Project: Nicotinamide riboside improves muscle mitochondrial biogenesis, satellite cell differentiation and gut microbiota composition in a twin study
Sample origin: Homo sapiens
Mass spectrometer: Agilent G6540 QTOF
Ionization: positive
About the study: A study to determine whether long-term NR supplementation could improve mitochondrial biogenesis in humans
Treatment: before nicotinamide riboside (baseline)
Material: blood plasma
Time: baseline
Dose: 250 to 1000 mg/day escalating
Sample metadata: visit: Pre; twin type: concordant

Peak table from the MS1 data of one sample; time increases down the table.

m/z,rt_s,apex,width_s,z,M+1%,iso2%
1010.069,213,6.8e2,9,-,-,-
435.180,213,6.5e2,6,-,-,-
182.082,213,4.4e2,3,-,-,-
81.988,213,4.3e2,10,-,-,-
768.307,213,4.1e2,8,-,-,-
337.143,214,1.7e3,12,-,-,-
301.118,214,1.4e3,7,-,-,-
283.008,214,1.3e3,6,-,-,-
547.399,214,8.3e2,7,-,-,-
990.103,214,6.8e2,4,-,-,-
472.574,214,6.6e2,7,-,-,-
297.244,214,6.2e2,9,-,-,-
692.378,214,6.2e2,6,-,-,-
337.327,214,6.0e2,6,-,-,-
453.399,214,6.0e2,6,-,-,-
381.338,214,5.8e2,5,-,-,-
290.106,214,5.4e2,7,-,-,-
277.730,214,5.3e2,6,-,-,-
346.131,214,5.3e2,12,-,-,-
454.369,214,5.1e2,5,-,-,-
544.510,214,4.9e2,13,-,-,-
542.514,214,4.7e2,10,-,-,-
546.506,214,4.6e2,9,-,-,-
157.134,214,4.5e2,6,-,-,-
277.198,214,4.3e2,7,-,-,-
334.307,214,4.1e2,15,-,-,-
618.443,214,3.7e2,10,-,-,-
244.191,214,1.1e3,16,-,-,-
470.579,214,1.0e3,9,-,-,-
312.324,214,7.0e2,6,-,-,-
504.206,214,6.3e2,7,-,-,-
694.373,214,6.2e2,7,-,-,-
440.381,214,5.5e2,9,-,-,-
758.571,214,5.5e2,10,-,-,-
320.964,214,5.3e2,5,-,-,-
338.142,214,4.8e2,6,-,-,-
988.107,214,4.5e2,9,-,-,-
760.584,214,3.8e2,5,-,-,-
468.581,215,7.2e2,14,-,-,-
114.065,215,6.9e2,12,-,-,-
396.647,215,6.5e2,14,-,-,-
322.962,215,5.6e2,3,-,-,-
994.099,215,5.5e2,9,-,-,-
525.137,215,5.4e2,7,-,-,-
213.142,215,5.2e2,6,-,-,-
815.710,215,5.0e2,11,-,-,-
354.347,215,4.9e2,7,-,-,-
522.356,215,4.7e2,9,-,-,-
466.583,215,4.6e2,10,-,-,-
281.248,215,4.4e2,9,-,-,-
782.567,215,4.0e2,13,-,-,-
128.070,215,4.0e2,4,-,-,-
258.101,215,3.9e2,5,-,-,-
794.782,215,3.8e2,4,-,-,-
496.340,216,1.1e3,14,-,-,-
136.112,216,1.1e3,42,-,-,-
227.155,216,7.3e2,7,-,-,-
322.713,216,6.6e2,15,-,-,-
275.733,216,6.4e2,7,-,-,-
242.222,216,6.3e2,4,-,-,-
248.781,216,5.4e2,4,-,-,-
273.737,216,5.2e2,6,-,-,-
615.090,216,5.1e2,12,-,-,-
798.776,216,5.0e2,13,-,-,-
139.050,216,4.5e2,16,-,-,-
859.564,216,4.4e2,4,-,-,-
392.651,216,4.3e2,12,-,-,-
111.055,216,4.3e2,4,-,-,-
398.644,216,4.2e2,12,-,-,-
308.117,216,3.9e2,8,-,-,-
815.719,216,3.9e2,16,-,-,-
246.784,216,9.3e2,12,-,-,-
428.337,216,8.7e2,7,-,-,-
585.476,216,4.7e2,27,-,-,-
266.105,216,4.7e2,10,-,-,-
142.097,216,4.4e2,15,-,-,-
800.776,216,3.8e2,6,-,-,-
122.081,217,1.1e3,10,-,-,-
299.139,217,8.5e2,9,-,-,-
675.674,217,6.9e2,7,1,50,-
318.719,217,6.4e2,10,-,-,-
541.450,217,6.2e2,33,-,-,-
322.284,217,6.2e2,9,-,-,-
435.322,217,4.6e2,10,-,-,-
472.579,217,4.5e2,9,-,-,-
320.717,218,1.2e3,12,-,-,-
394.649,218,7.6e2,13,-,-,-
234.222,218,6.9e2,20,-,-,-
171.148,218,5.4e2,13,-,-,-
796.787,218,5.1e2,12,-,-,-
275.034,218,4.6e2,7,-,-,-
602.469,218,4.4e2,7,-,-,-
520.338,218,4.3e2,17,-,-,-
223.216,218,3.9e2,20,-,-,-
196.023,218,1.0e3,9,-,-,-
453.402,218,8.1e2,4,-,-,-
351.330,218,7.6e2,7,-,-,-
226.181,218,5.4e2,8,-,-,-
446.134,218,4.4e2,9,-,-,-
600.468,219,1.2e3,36,-,-,-
199.064,219,8.6e2,5,-,-,-
243.134,219,7.1e2,11,-,-,-
244.786,219,6.2e2,16,-,-,-
350.111,219,4.9e2,7,-,-,-
309.299,219,4.0e2,6,-,-,-
181.134,219,5.0e2,21,-,-,-
195.185,219,4.8e2,14,-,-,-
358.094,219,4.5e2,7,-,-,-
199.130,220,8.4e2,9,-,-,-
454.375,220,5.4e2,5,-,-,-
273.049,221,2.0e3,6,-,-,-
585.355,221,3.8e2,6,-,-,-
476.192,221,3.8e2,6,-,-,-
664.462,221,7.3e2,6,-,-,-
283.174,221,4.9e2,15,-,-,-
707.490,222,8.3e2,19,-,-,-
402.097,222,6.4e2,6,-,-,-
351.328,222,5.9e2,13,-,-,-
162.061,222,5.7e2,5,-,-,-
133.076,222,4.6e2,7,-,-,-
170.129,222,3.8e2,5,-,-,-
425.367,222,8.3e2,15,-,-,-
375.099,222,8.2e2,5,-,-,-
615.487,222,7.7e2,15,-,-,-
702.536,222,6.0e2,31,-,-,-
242.221,222,5.1e2,11,-,-,-
155.118,222,4.1e2,20,-,-,-
422.350,222,3.9e2,6,-,-,-
512.416,223,1.8e3,59,-,-,-
377.326,223,1.1e3,34,-,-,-
312.157,223,5.1e2,7,-,-,-
262.253,223,4.6e2,18,-,-,-
485.178,223,4.0e2,4,-,-,-
210.160,223,3.9e2,10,-,-,-
380.337,224,2.0e3,61,-,-,-
497.424,224,7.4e2,42,-,-,-
378.321,224,7.3e2,6,-,-,-
198.159,224,6.9e2,7,-,-,-
170.854,224,6.8e2,4,-,-,-
288.229,224,5.2e2,20,-,-,-
213.196,224,4.2e2,14,-,-,-
290.285,224,4.0e2,12,-,-,-
817.710,224,4.0e2,7,-,-,-
122.054,224,6.6e2,17,-,-,-
131.163,224,4.4e2,12,-,-,-
428.383,225,7.1e2,26,-,-,-
286.130,225,7.1e2,8,-,-,-
260.760,225,7.0e2,7,-,-,-
114.055,225,6.9e2,12,-,-,-
672.524,225,5.4e2,35,-,-,-
364.306,225,4.7e2,6,-,-,-
629.503,225,4.1e2,7,-,-,-
350.326,225,2.1e3,47,-,-,-
147.048,225,6.9e2,6,-,-,-
208.134,225,4.7e2,7,-,-,-
347.318,225,4.3e2,7,-,-,-
156.113,225,4.1e2,6,-,-,-
164.074,226,1.4e3,7,-,-,-
227.176,226,1.1e3,16,-,-,-
96.922,226,8.3e2,38,-,-,-
199.132,226,6.8e2,7,-,-,-
157.170,226,5.6e2,22,-,-,-
601.471,226,5.3e2,29,-,-,-
540.447,227,1.6e3,62,-,-,-
203.063,227,6.2e2,12,-,-,-
227.171,227,9.2e2,10,-,-,-
708.496,227,4.8e2,18,-,-,-
172.852,227,4.6e2,16,-,-,-
352.323,227,4.0e2,9,-,-,-
107.069,227,3.9e2,4,-,-,-
172.096,228,6.5e2,4,-,-,-
565.566,228,6.2e2,7,-,-,-
242.224,228,4.5e2,7,-,-,-
141.103,228,3.9e2,12,-,-,-
452.395,229,2.2e3,70,1,36,-
322.285,229,7.7e2,25,-,-,-
513.418,229,7.5e2,31,-,-,-
688.519,229,5.3e2,28,-,-,-
251.155,229,4.3e2,17,-,-,-
311.315,229,1.2e3,15,-,-,-
356.077,229,5.2e2,20,-,-,-
298.047,229,4.4e2,12,-,-,-
358.094,229,4.1e2,5,-,-,-
243.133,229,3.9e2,5,-,-,-
308.295,230,1.8e3,31,1,22,-
395.356,230,1.1e3,46,-,-,-
312.326,230,8.5e2,16,-,-,-
465.194,230,4.4e2,6,-,-,-
182.058,230,1.5e3,4,-,-,-
283.178,230,7.3e2,7,-,-,-
246.784,230,5.7e2,6,-,-,-
157.132,230,5.6e2,16,-,-,-
98.919,230,5.3e2,24,-,-,-
645.503,230,4.2e2,6,-,-,-
325.204,230,3.8e2,13,-,-,-
158.154,231,8.9e2,15,-,-,-
202.155,232,2.2e3,4,-,-,-
175.109,232,2.1e3,6,-,-,-
316.321,232,6.7e2,24,-,-,-
188.139,232,6.2e2,6,-,-,-
